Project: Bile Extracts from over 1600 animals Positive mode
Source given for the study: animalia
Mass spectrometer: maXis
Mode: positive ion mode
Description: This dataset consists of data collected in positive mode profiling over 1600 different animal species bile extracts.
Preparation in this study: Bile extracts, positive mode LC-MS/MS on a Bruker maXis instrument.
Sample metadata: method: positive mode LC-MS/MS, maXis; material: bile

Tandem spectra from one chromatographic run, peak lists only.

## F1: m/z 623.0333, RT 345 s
184.0754 / 12,
331.9540 / 19,
333.9528 / 6,
351.9628 / 9,
393.9720 / 31,
395.9699 / 6,
413.9774 / 18,
415.9687 / 15,
455.9837 / 17,
457.9860 / 7,
475.9923 / 26,
477.9905 / 45,
478.9792 / 6,
540.0034 / 96,
541.0016 / 11,
558.0173 / 35,
559.0240 / 6,
623.0330 / 100

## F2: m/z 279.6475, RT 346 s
95.0900 / 28,
97.0997 / 24,
109.1049 / 35,
119.0900 / 28,
149.0255 / 38,
161.0983 / 40,
162.1028 / 28,
176.0632 / 27,
184.0733 / 100,
189.1263 / 37,
216.9800 / 44,
218.1648 / 66,
219.1707 / 55,
228.9882 / 38,
240.1040 / 40,
246.1490 / 27,
258.0389 / 32,
277.2321 / 29

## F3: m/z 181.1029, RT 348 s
115.0569 / 6,
141.0725 / 20,
152.0663 / 8,
153.0746 / 4,
165.0718 / 100,
166.0803 / 53,
167.0806 / 10,
178.0801 / 16,
179.0864 / 11,
181.0997 / 9

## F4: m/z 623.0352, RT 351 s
287.9521 / 7,
289.9459 / 9,
290.9270 / 7,
331.9558 / 14,
351.9636 / 11,
353.9516 / 10,
393.9708 / 33,
413.9763 / 18,
415.9701 / 16,
455.9820 / 24,
457.9851 / 8,
475.9945 / 28,
477.9884 / 46,
478.9746 / 7,
540.0067 / 99,
541.0145 / 15,
558.0139 / 40,
623.0321 / 100

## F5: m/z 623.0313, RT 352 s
287.9497 / 9,
289.9431 / 11,
329.9589 / 8,
331.9481 / 11,
333.9503 / 7,
351.9622 / 10,
353.9505 / 7,
393.9697 / 26,
395.9688 / 6,
413.9825 / 12,
415.9699 / 17,
455.9869 / 29,
475.9920 / 24,
477.9902 / 38,
540.0026 / 100,
541.0109 / 13,
558.0211 / 35,
623.0342 / 91

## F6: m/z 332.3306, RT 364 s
109.1021 / 6,
110.0483 / 5,
164.1153 / 5,
170.0968 / 8,
184.0739 / 5,
238.2545 / 43,
239.2500 / 8,
240.2033 / 5,
240.2343 / 12,
240.2688 / 90,
241.2769 / 15,
251.1675 / 5,
256.2611 / 13,
284.2923 / 53,
285.2953 / 8,
330.2357 / 5,
330.3199 / 29,
332.3275 / 100

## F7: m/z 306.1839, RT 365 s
97.0694 / 7,
107.0833 / 7,
117.0742 / 6,
124.0995 / 8,
135.1165 / 6,
163.1507 / 6,
178.0718 / 9,
179.0914 / 46,
180.0708 / 9,
180.0925 / 17,
193.1026 / 13,
232.1288 / 9,
232.1893 / 6,
263.0653 / 6,
271.1451 / 9,
272.1540 / 11,
304.2120 / 6,
304.3003 / 100

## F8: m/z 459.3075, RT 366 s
100.1188 / 3,
124.9992 / 5,
126.1058 / 3,
135.1174 / 3,
147.1141 / 4,
184.0751 / 16,
215.1849 / 3,
227.1139 / 3,
285.1505 / 3,
317.2081 / 4,
359.2572 / 4,
412.1616 / 3,
414.3376 / 3,
428.2622 / 3,
444.3220 / 3,
457.3201 / 9,
457.3843 / 3,
459.3076 / 100

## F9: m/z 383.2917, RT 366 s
107.0856 / 19,
119.0838 / 20,
121.1048 / 18,
129.0582 / 33,
133.1051 / 43,
143.0858 / 19,
144.0775 / 47,
147.1181 / 18,
158.0963 / 25,
159.1196 / 34,
173.1344 / 19,
184.0718 / 32,
185.1370 / 29,
213.1594 / 25,
227.1489 / 19,
381.2313 / 24,
381.3377 / 48,
383.2924 / 100

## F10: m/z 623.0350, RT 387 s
184.0729 / 13,
204.9758 / 9,
289.9379 / 7,
301.1418 / 14,
331.9574 / 10,
333.9372 / 6,
351.9618 / 9,
373.9680 / 7,
393.9687 / 34,
413.9758 / 17,
415.9725 / 13,
455.9814 / 17,
475.9915 / 24,
477.9841 / 33,
540.0059 / 100,
541.0115 / 14,
558.0167 / 39,
623.0339 / 98

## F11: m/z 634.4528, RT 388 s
121.0690 / 34,
133.0888 / 70,
165.0936 / 39,
177.1140 / 18,
184.0726 / 46,
209.1177 / 20,
247.2083 / 72,
248.2139 / 17,
291.2317 / 100,
292.2375 / 28,
301.1273 / 21,
301.1469 / 26,
335.2544 / 14,
353.2650 / 29,
354.2646 / 16,
354.3541 / 25,
355.2913 / 14,
617.4266 / 21

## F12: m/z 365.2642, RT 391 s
123.1148 / 7,
126.0243 / 17,
160.1167 / 10,
173.1318 / 7,
186.1397 / 7,
187.1461 / 7,
240.2683 / 56,
266.2897 / 10,
279.2700 / 32,
293.2997 / 6,
307.3094 / 7,
322.2439 / 8,
322.3219 / 100,
336.3367 / 39,
363.2574 / 18,
363.3186 / 12,
363.3552 / 9,
365.2638 / 32

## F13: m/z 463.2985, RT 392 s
119.0874 / 4,
133.1014 / 3,
147.1215 / 3,
159.1245 / 3,
163.1467 / 3,
173.1320 / 2,
184.0704 / 6,
188.0694 / 3,
227.1809 / 3,
245.1561 / 3,
294.3166 / 8,
337.1561 / 4,
337.2496 / 3,
365.3229 / 2,
377.1885 / 3,
385.2888 / 10,
461.3228 / 3,
463.3007 / 100

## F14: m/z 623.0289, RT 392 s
184.0765 / 14,
269.9388 / 7,
283.0195 / 12,
287.9518 / 7,
301.1432 / 17,
331.9455 / 9,
351.9581 / 7,
353.9547 / 8,
393.9717 / 19,
413.9789 / 14,
415.9724 / 15,
455.9816 / 22,
475.9890 / 21,
477.9874 / 43,
540.0076 / 95,
541.0094 / 20,
558.0165 / 28,
623.0289 / 100

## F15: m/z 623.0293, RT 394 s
125.9967 / 7,
184.0748 / 13,
289.9443 / 7,
290.9235 / 6,
301.1373 / 7,
331.9536 / 13,
351.9597 / 7,
373.9595 / 7,
393.9706 / 22,
413.9773 / 17,
415.9625 / 11,
455.9856 / 17,
475.9947 / 19,
477.9925 / 31,
540.0063 / 100,
541.0093 / 10,
558.0182 / 28,
623.0320 / 92

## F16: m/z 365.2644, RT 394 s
105.0742 / 8,
109.1045 / 8,
126.0246 / 22,
131.0884 / 9,
132.0859 / 9,
184.0734 / 7,
240.2421 / 8,
240.2703 / 20,
254.2851 / 66,
279.2780 / 20,
280.2916 / 11,
293.2909 / 41,
322.3212 / 89,
336.2672 / 8,
336.3350 / 100,
345.1974 / 8,
363.2323 / 11,
363.3696 / 21

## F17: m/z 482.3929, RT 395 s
155.0798 / 19,
184.0789 / 41,
184.1068 / 17,
210.1242 / 27,
212.1098 / 15,
214.1154 / 12,
242.1552 / 37,
310.3087 / 23,
351.3037 / 18,
377.3018 / 19,
378.2963 / 14,
406.3407 / 100,
407.3393 / 21,
408.3245 / 17,
438.3541 / 22,
451.3748 / 14,
480.3597 / 15,
482.3873 / 65

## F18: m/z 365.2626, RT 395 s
109.1016 / 9,
124.0489 / 9,
126.0674 / 28,
139.0716 / 23,
140.0774 / 13,
170.1127 / 7,
240.2769 / 17,
254.2856 / 26,
279.2745 / 39,
293.2900 / 14,
294.3208 / 11,
295.2991 / 14,
322.3206 / 75,
336.3352 / 100,
363.2437 / 13,
363.3422 / 18,
363.3715 / 19,
365.2637 / 22

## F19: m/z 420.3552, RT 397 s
129.1015 / 9,
137.0505 / 6,
140.0823 / 9,
166.0941 / 7,
184.0735 / 8,
264.2695 / 16,
330.2553 / 22,
348.2609 / 9,
362.3139 / 30,
363.3186 / 7,
374.3113 / 7,
376.2182 / 5,
376.2947 / 70,
377.2970 / 9,
388.3243 / 19,
389.3343 / 6,
418.3487 / 5,
420.3545 / 100

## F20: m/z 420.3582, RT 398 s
137.0495 / 21,
140.0865 / 9,
152.0821 / 12,
166.1011 / 12,
184.0755 / 16,
225.1534 / 7,
227.1467 / 9,
264.2514 / 8,
330.2523 / 25,
336.3035 / 24,
348.2711 / 14,
362.3110 / 33,
374.3142 / 11,
376.2911 / 85,
377.3012 / 16,
388.3288 / 100,
389.3291 / 24,
420.3566 / 100

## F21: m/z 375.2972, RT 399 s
105.0708 / 8,
135.1283 / 8,
149.0227 / 11,
161.1285 / 7,
163.0771 / 8,
184.0749 / 9,
189.0658 / 7,
211.1376 / 10,
254.1991 / 7,
280.3008 / 21,
281.3025 / 16,
282.3018 / 10,
326.3009 / 7,
327.3219 / 9,
327.3506 / 15,
355.2643 / 17,
373.3620 / 39,
375.2977 / 100

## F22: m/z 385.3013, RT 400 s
107.0893 / 29,
109.1040 / 41,
121.1046 / 29,
133.1027 / 59,
135.1204 / 39,
147.1186 / 59,
149.1350 / 27,
159.1191 / 29,
161.1353 / 48,
163.1507 / 28,
173.1393 / 29,
175.1496 / 44,
177.1275 / 29,
187.1515 / 29,
189.1636 / 32,
201.1650 / 66,
215.1812 / 39,
385.2979 / 100

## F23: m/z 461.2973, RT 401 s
133.1016 / 2,
156.0778 / 2,
161.1438 / 2,
182.1251 / 2,
184.0773 / 12,
209.1329 / 2,
303.2644 / 2,
305.2422 / 2,
339.2753 / 2,
347.2542 / 6,
416.2931 / 2,
418.2874 / 3,
433.2637 / 3,
459.2192 / 3,
459.2537 / 3,
459.3038 / 12,
459.4021 / 2,
461.2975 / 100

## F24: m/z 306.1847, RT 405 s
165.0728 / 13,
166.0798 / 29,
167.0848 / 5,
178.0819 / 4,
179.0877 / 23,
180.0931 / 5,
181.1021 / 100,
182.1057 / 19

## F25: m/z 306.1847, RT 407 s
153.0721 / 5,
165.0744 / 11,
166.0798 / 29,
167.0828 / 4,
179.0879 / 19,
180.0933 / 3,
181.1025 / 100,
182.1058 / 14,
234.1477 / 4,
304.2961 / 5

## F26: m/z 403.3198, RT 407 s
133.1032 / 100,
135.1146 / 67,
147.1195 / 70,
159.1193 / 42,
161.1361 / 66,
173.1340 / 44,
177.1276 / 66,
184.0759 / 98,
185.1347 / 55,
187.1497 / 59,
197.1357 / 45,
203.1307 / 48,
213.1636 / 80,
215.1792 / 74,
385.2781 / 43,
385.3094 / 88,
401.1847 / 43,
401.3887 / 63

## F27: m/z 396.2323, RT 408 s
109.1076 / 4,
165.0691 / 7,
166.0812 / 26,
167.0850 / 4,
178.0797 / 8,
179.0859 / 22,
180.0955 / 7,
181.1022 / 100,
182.1076 / 19,
191.0897 / 8,
193.1015 / 9,
195.1193 / 11,
307.3070 / 6,
350.3430 / 8,
361.1920 / 25,
362.2007 / 4,
364.3703 / 4,
394.3393 / 12

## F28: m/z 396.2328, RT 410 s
165.0717 / 9,
166.0824 / 21,
178.0822 / 5,
179.0876 / 30,
180.0935 / 6,
181.1020 / 100,
182.1068 / 17,
193.1046 / 20,
269.1353 / 7,
283.1331 / 5,
283.1514 / 7,
305.2547 / 4,
307.3044 / 9,
324.3699 / 7,
350.3416 / 9,
361.1972 / 14,
364.3711 / 5,
394.3388 / 7

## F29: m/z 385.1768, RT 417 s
105.0729 / 29,
165.0753 / 21,
166.0799 / 13,
167.0825 / 8,
179.0865 / 11,
180.0940 / 57,
181.0988 / 20,
195.1206 / 10,
261.0760 / 14,
270.1372 / 11,
275.0827 / 18,
279.0702 / 11,
293.0965 / 10,
350.3481 / 12,
382.3297 / 8,
383.1406 / 100,
383.2868 / 9,
385.1801 / 36

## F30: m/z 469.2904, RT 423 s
114.0684 / 7,
123.1238 / 5,
156.0791 / 12,
158.0966 / 11,
165.0545 / 5,
184.0814 / 14,
184.1053 / 9,
216.1518 / 5,
277.2255 / 7,
319.3032 / 9,
385.1861 / 9,
409.2684 / 100,
410.2715 / 24,
431.2795 / 6,
434.3740 / 10,
436.3654 / 5,
467.2489 / 30,
467.4055 / 8

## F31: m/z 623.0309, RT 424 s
184.0758 / 16,
289.9470 / 7,
301.1395 / 18,
331.9526 / 11,
347.2460 / 14,
351.9597 / 13,
393.9698 / 28,
413.9771 / 18,
415.9691 / 17,
455.9878 / 23,
457.9835 / 7,
475.9911 / 20,
477.9899 / 40,
540.0066 / 100,
541.0093 / 18,
558.0203 / 38,
559.0100 / 6,
623.0343 / 85

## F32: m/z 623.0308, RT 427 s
184.0753 / 10,
289.9382 / 9,
301.1436 / 15,
331.9504 / 14,
343.1844 / 13,
347.2486 / 8,
351.9657 / 10,
353.9557 / 6,
393.9649 / 23,
413.9750 / 17,
415.9645 / 14,
455.9839 / 20,
475.9879 / 23,
477.9916 / 45,
540.0037 / 100,
541.0076 / 17,
558.0191 / 38,
623.0306 / 92

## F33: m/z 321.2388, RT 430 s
123.1213 / 4,
133.1039 / 3,
149.0257 / 100,
149.0611 / 4,
150.0262 / 8,
151.1037 / 3,
199.1122 / 3,
248.2173 / 11,
259.1593 / 3,
276.2497 / 5,
302.1581 / 3,
318.2388 / 3,
319.0883 / 4,
319.1736 / 3,
319.2118 / 5

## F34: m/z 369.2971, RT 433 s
127.0507 / 8,
140.0981 / 6,
149.1009 / 6,
161.1338 / 8,
189.0094 / 6,
199.1433 / 11,
237.1706 / 7,
264.2700 / 9,
280.2090 / 6,
311.1790 / 6,
325.2392 / 6,
336.3434 / 6,
337.1925 / 6,
337.2589 / 6,
353.2435 / 6,
367.3312 / 11,
367.4001 / 8,
369.2953 / 100

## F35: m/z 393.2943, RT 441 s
107.0908 / 12,
126.0227 / 100,
149.0342 / 9,
155.0150 / 10,
179.0820 / 13,
233.1871 / 9,
276.2496 / 8,
299.1861 / 14,
318.2525 / 13,
328.2415 / 16,
345.2929 / 8,
346.2416 / 67,
347.1923 / 13,
347.2635 / 13,
391.2891 / 16,
391.3233 / 15,
391.4097 / 16,
393.2895 / 43

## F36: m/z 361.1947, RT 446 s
105.0756 / 33,
149.0272 / 20,
165.0715 / 24,
166.0756 / 18,
167.0853 / 32,
178.0796 / 42,
179.0840 / 82,
180.0926 / 38,
181.0993 / 41,
184.0758 / 13,
191.0875 / 15,
193.1025 / 43,
195.1184 / 100,
196.1235 / 15,
254.0915 / 13,
254.1159 / 17,
256.1298 / 16,
269.1294 / 20

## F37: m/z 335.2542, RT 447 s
105.0712 / 7,
106.0113 / 6,
109.0877 / 5,
119.0854 / 9,
121.0284 / 8,
121.0660 / 5,
131.0896 / 9,
135.0950 / 5,
149.0267 / 100,
150.0202 / 10,
150.1173 / 5,
161.1348 / 9,
192.0904 / 5,
223.1215 / 5,
255.1333 / 5,
331.1855 / 5,
333.3000 / 10,
335.2549 / 37

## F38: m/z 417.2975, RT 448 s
95.0841 / 10,
109.1045 / 8,
160.1148 / 8,
184.0742 / 15,
210.1270 / 8,
212.1431 / 8,
273.1914 / 8,
374.2646 / 10,
375.2690 / 17,
381.3186 / 9,
399.3000 / 9,
414.4010 / 18,
415.2046 / 10,
415.2631 / 11,
415.3179 / 8,
415.3678 / 14,
415.4035 / 13,
417.2971 / 100

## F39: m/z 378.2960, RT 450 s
109.1056 / 4,
113.0627 / 4,
141.0745 / 4,
147.1126 / 4,
149.0217 / 3,
188.9736 / 3,
189.0156 / 31,
218.0785 / 3,
219.0635 / 3,
260.2486 / 3,
285.1010 / 9,
318.2861 / 4,
319.2596 / 4,
331.2996 / 4,
376.2724 / 5,
376.3378 / 5,
376.3739 / 6,
378.2940 / 100

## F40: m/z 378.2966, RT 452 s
109.1002 / 4,
123.0581 / 11,
123.1153 / 6,
141.0678 / 29,
145.0497 / 5,
152.1102 / 5,
184.0705 / 5,
189.0158 / 19,
285.1084 / 6,
318.2711 / 6,
332.2671 / 5,
333.2878 / 5,
334.2284 / 6,
376.2010 / 6,
376.2567 / 4,
376.3390 / 7,
376.3679 / 18,
378.2999 / 100

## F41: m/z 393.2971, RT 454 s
100.0543 / 8,
101.0701 / 9,
109.1057 / 8,
119.0772 / 14,
121.1055 / 10,
123.1116 / 9,
141.0860 / 8,
143.0773 / 8,
184.0772 / 17,
320.2810 / 8,
324.3710 / 8,
335.2422 / 8,
346.2403 / 15,
349.2538 / 14,
362.2485 / 10,
391.2661 / 33,
391.3330 / 11,
393.2985 / 100

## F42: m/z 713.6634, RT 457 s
121.1008 / 21,
125.1005 / 20,
135.1191 / 42,
149.1377 / 28,
153.1255 / 24,
163.1513 / 20,
167.1433 / 22,
177.1614 / 35,
181.1579 / 27,
184.0750 / 39,
191.1823 / 32,
195.1812 / 32,
205.1983 / 21,
223.2076 / 23,
233.2198 / 23,
303.3047 / 71,
321.3124 / 100,
339.3262 / 28

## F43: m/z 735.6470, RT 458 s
184.0762 / 59,
301.1349 / 6,
377.2466 / 11,
378.2635 / 6,
378.2997 / 10,
379.3163 / 100,
380.3210 / 35,
381.3018 / 28,
383.2007 / 7,
383.2292 / 6,
395.2630 / 7,
395.3083 / 11,
404.3099 / 16,
405.3111 / 8,
406.3161 / 6,
732.5070 / 6,
733.4838 / 6,
733.5954 / 6

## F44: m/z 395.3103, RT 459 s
98.9870 / 7,
126.0273 / 6,
131.0857 / 7,
139.1151 / 7,
155.0717 / 9,
158.0619 / 8,
166.0697 / 7,
181.1086 / 7,
184.0740 / 8,
187.1459 / 7,
213.1581 / 7,
264.2707 / 8,
320.2346 / 7,
327.2159 / 10,
377.2533 / 9,
393.2409 / 7,
393.3035 / 18,
395.3076 / 100

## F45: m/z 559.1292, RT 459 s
177.0663 / 6,
184.0742 / 7,
223.0688 / 9,
224.0643 / 8,
225.0471 / 11,
226.0460 / 5,
285.0317 / 6,
299.0601 / 10,
300.0578 / 5,
301.0415 / 6,
357.0647 / 11,
514.3523 / 6,
556.3571 / 6,
556.5095 / 8,
557.2596 / 6,
557.3884 / 7,
557.4899 / 5,
559.1283 / 100

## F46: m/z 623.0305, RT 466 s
184.0779 / 15,
289.9413 / 9,
329.9607 / 11,
331.9502 / 17,
349.9606 / 7,
351.9586 / 14,
353.9543 / 8,
393.9709 / 24,
413.9784 / 19,
415.9674 / 13,
455.9911 / 20,
457.9737 / 11,
475.9905 / 24,
477.9905 / 49,
540.0060 / 98,
541.0122 / 16,
558.0156 / 29,
623.0338 / 100

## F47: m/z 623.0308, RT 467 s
184.0758 / 13,
289.9459 / 8,
290.9202 / 7,
331.9544 / 13,
351.9559 / 8,
393.9730 / 22,
395.9702 / 8,
413.9754 / 10,
415.9790 / 14,
455.9904 / 29,
457.9814 / 7,
475.9892 / 18,
477.9862 / 42,
478.9806 / 7,
540.0079 / 100,
541.0151 / 13,
558.0194 / 29,
623.0305 / 93

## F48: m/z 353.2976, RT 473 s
113.0434 / 7,
114.0464 / 13,
126.0445 / 31,
127.0524 / 12,
129.0716 / 6,
139.0516 / 43,
141.0695 / 16,
149.1417 / 7,
153.0672 / 17,
154.0784 / 19,
184.0753 / 5,
199.1598 / 6,
201.1326 / 6,
248.2358 / 6,
266.2848 / 21,
309.2190 / 6,
322.3137 / 6,
351.2975 / 100

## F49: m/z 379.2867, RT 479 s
107.0850 / 12,
109.1070 / 14,
126.0439 / 9,
127.0532 / 14,
139.0502 / 51,
149.0261 / 100,
150.0275 / 9,
152.0611 / 17,
153.0698 / 23,
163.1465 / 9,
167.0803 / 9,
191.1821 / 13,
304.2587 / 8,
318.2847 / 9,
332.2964 / 9,
377.2812 / 29,
377.3206 / 35,
377.3748 / 14

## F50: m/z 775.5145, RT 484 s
184.0754 / 50,
185.0770 / 3,
399.2494 / 100,
400.2531 / 26,
401.2543 / 5,
413.2654 / 5

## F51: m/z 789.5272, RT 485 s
184.0746 / 46,
399.2474 / 87,
400.2507 / 22,
401.2567 / 4,
411.2444 / 9,
412.2493 / 5,
413.2646 / 100,
414.2681 / 23,
415.2711 / 3

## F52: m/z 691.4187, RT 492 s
184.0745 / 50,
185.0771 / 5,
189.0204 / 11,
301.1372 / 86,
302.1429 / 17,
303.1327 / 4,
355.2606 / 3,
413.2642 / 100,
414.2672 / 20,
431.2654 / 4

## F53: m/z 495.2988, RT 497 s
119.0877 / 6,
135.1177 / 6,
168.0805 / 8,
184.0709 / 9,
197.0879 / 6,
225.0996 / 7,
230.1712 / 7,
264.2697 / 11,
427.2848 / 5,
429.3492 / 8,
453.3210 / 7,
462.4818 / 16,
479.3477 / 17,
492.3547 / 6,
493.3196 / 11,
493.3623 / 21,
493.4331 / 7,
495.3003 / 100

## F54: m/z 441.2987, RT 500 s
109.1064 / 5,
149.1006 / 4,
153.0491 / 3,
171.0039 / 4,
184.0746 / 4,
228.1004 / 3,
273.1983 / 3,
315.1299 / 5,
315.1580 / 7,
316.1647 / 6,
395.3083 / 4,
395.3418 / 5,
397.2922 / 3,
401.2959 / 5,
401.3351 / 3,
403.3031 / 5,
439.2826 / 7,
441.2939 / 100

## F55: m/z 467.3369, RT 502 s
185.0590 / 23,
195.0658 / 17,
221.0777 / 23,
291.1533 / 32,
301.1265 / 24,
309.1533 / 21,
379.2493 / 100,
380.2586 / 18,
425.3235 / 17,
427.2264 / 41,
427.2934 / 52,
428.2842 / 33,
429.2753 / 24,
429.3129 / 35,
465.3293 / 30,
465.3953 / 27,
465.5197 / 18,
467.3401 / 98

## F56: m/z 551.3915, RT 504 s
238.1069 / 5,
239.1273 / 22,
313.2881 / 6,
476.3958 / 5,
503.4935 / 6,
504.4227 / 6,
506.3475 / 7,
506.4621 / 8,
506.5030 / 9,
511.2357 / 7,
520.4927 / 5,
548.4164 / 6,
548.5100 / 6,
549.2714 / 5,
549.3584 / 11,
549.4098 / 10,
549.5058 / 13,
551.3868 / 100

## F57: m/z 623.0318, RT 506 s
269.9381 / 11,
331.9568 / 14,
351.9720 / 8,
353.9511 / 10,
373.9588 / 13,
391.9745 / 10,
393.9744 / 24,
395.9730 / 15,
413.9746 / 21,
415.9712 / 11,
455.9857 / 18,
475.9881 / 20,
477.9841 / 44,
540.0048 / 85,
541.0188 / 14,
558.0182 / 34,
621.4370 / 14,
623.0319 / 100

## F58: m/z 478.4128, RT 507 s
162.1070 / 11,
190.1356 / 8,
204.1504 / 55,
205.1556 / 8,
218.1664 / 5,
272.2130 / 12,
274.2239 / 10,
286.2286 / 9,
340.2805 / 6,
342.2862 / 22,
343.2900 / 5,
354.2879 / 8,
410.3500 / 10,
439.2887 / 5,
476.3650 / 5,
476.3980 / 5,
476.4554 / 8,
478.4148 / 100

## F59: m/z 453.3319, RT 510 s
199.1546 / 2,
201.1203 / 3,
217.1049 / 2,
229.1327 / 2,
360.3236 / 2,
383.2910 / 2,
408.3317 / 2,
409.3169 / 2,
413.2627 / 3,
413.3467 / 2,
415.3095 / 5,
450.3665 / 2,
451.2466 / 2,
451.2817 / 2,
451.3517 / 6,
451.3959 / 2,
451.5070 / 2,
453.3298 / 100

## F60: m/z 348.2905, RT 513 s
107.0893 / 4,
120.9059 / 4,
125.1179 / 4,
133.1080 / 4,
152.0785 / 4,
163.0493 / 4,
169.0992 / 4,
176.1416 / 4,
251.2602 / 4,
277.2586 / 4,
320.2095 / 14,
320.2545 / 100,
321.2197 / 6,
321.2628 / 18,
345.3359 / 4,
346.2621 / 6,
346.3206 / 5,
348.2885 / 66
